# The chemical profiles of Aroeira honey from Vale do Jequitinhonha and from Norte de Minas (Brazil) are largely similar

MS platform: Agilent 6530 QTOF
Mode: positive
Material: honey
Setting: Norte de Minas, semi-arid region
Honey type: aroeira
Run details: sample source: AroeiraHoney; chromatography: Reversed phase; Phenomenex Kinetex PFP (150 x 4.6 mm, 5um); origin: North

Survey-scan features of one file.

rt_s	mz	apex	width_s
145	131.018	1.2e3	5
145	440.173	1.2e3	4
145	337.022	3.7e3	3
145	363.605	3.4e3	2
145	695.206	3.3e3	3
145	729.156	3.1e3	2
145	261.029	3.1e3	6
145	532.137	3.0e3	5
145	622.171	2.7e3	2
145	739.159	2.7e3	2
145	264.076	2.5e3	7
145	268.102	2.1e3	5
145	186.076	2.1e3	6
145	605.677	2.0e3	5
145	567.105	1.9e3	3
145	218.066	1.4e3	3
145	305.077	1.4e3	5
145	436.134	1.3e3	5
145	382.144	1.2e3	4
145	113.000	1.2e3	7
146	270.065	3.1e3	3
146	162.076	2.4e3	8
146	412.143	1.4e3	2
146	871.246	1.2e3	2
146	312.131	1.2e3	8
146	132.066	3.4e3	4
146	857.260	2.6e3	3
146	430.155	2.2e3	3
146	170.080	1.2e3	4
146	160.001	9.6e2	5
147	686.206	2.7e3	3
147	124.991	2.3e3	9
147	152.024	2.1e3	6
147	221.035	1.9e3	3
147	1019.309	1.7e3	3
147	865.250	1.5e3	5
147	767.727	1.1e3	3
147	458.151	1.1e3	4
147	182.997	2.9e3	8
147	457.164	1.9e3	5
147	134.045	1.3e3	8
147	280.142	9.2e2	5
148	311.074	3.3e3	4
148	129.054	3.3e3	5
148	112.076	3.2e3	3
148	133.064	2.1e3	3
148	152.986	1.9e3	8
148	148.060	1.7e3	3
148	457.169	1.7e3	4
148	158.082	1.7e3	9
148	362.153	3.6e3	5
148	146.023	3.6e3	5
148	489.101	3.1e3	4
148	486.182	2.8e3	19
148	113.071	2.7e3	4
148	238.072	2.7e3	5
148	307.011	2.6e3	4
148	117.055	2.5e3	6
148	182.053	1.7e3	4
148	797.231	1.5e3	7
148	516.162	1.4e3	4
148	577.107	1.4e3	6
148	243.019	1.4e3	6
148	345.101	1.3e3	4
148	142.052	1.3e3	5
148	159.043	1.2e3	4
148	179.034	1.2e3	3
148	920.284	1.2e3	8
148	694.191	1.1e3	4
148	617.173	9.6e2	5
148	140.043	9.4e2	5
149	666.245	3.4e3	8
149	515.144	2.5e3	4
149	126.056	2.2e3	8
149	630.225	1.9e3	5
149	226.078	1.9e3	4
149	245.113	1.8e3	4
149	344.086	1.4e3	3
149	434.618	1.4e3	4
149	275.114	1.2e3	3
149	677.195	1.1e3	5
149	455.115	1.1e3	4
149	436.143	9.8e2	3
149	685.192	9.5e2	4
149	839.254	9.4e2	4
149	121.029	2.9e3	7
149	179.071	2.8e3	6
149	361.082	2.5e3	7
149	208.063	2.5e3	7
149	613.194	2.5e3	5
149	487.171	2.3e3	8
149	565.178	1.9e3	4
149	175.039	1.8e3	7
149	125.059	1.8e3	5
149	213.082	1.7e3	6
149	224.063	1.7e3	5
149	811.271	1.5e3	7
149	197.044	1.4e3	4
149	345.059	1.3e3	4
149	105.070	1.3e3	5
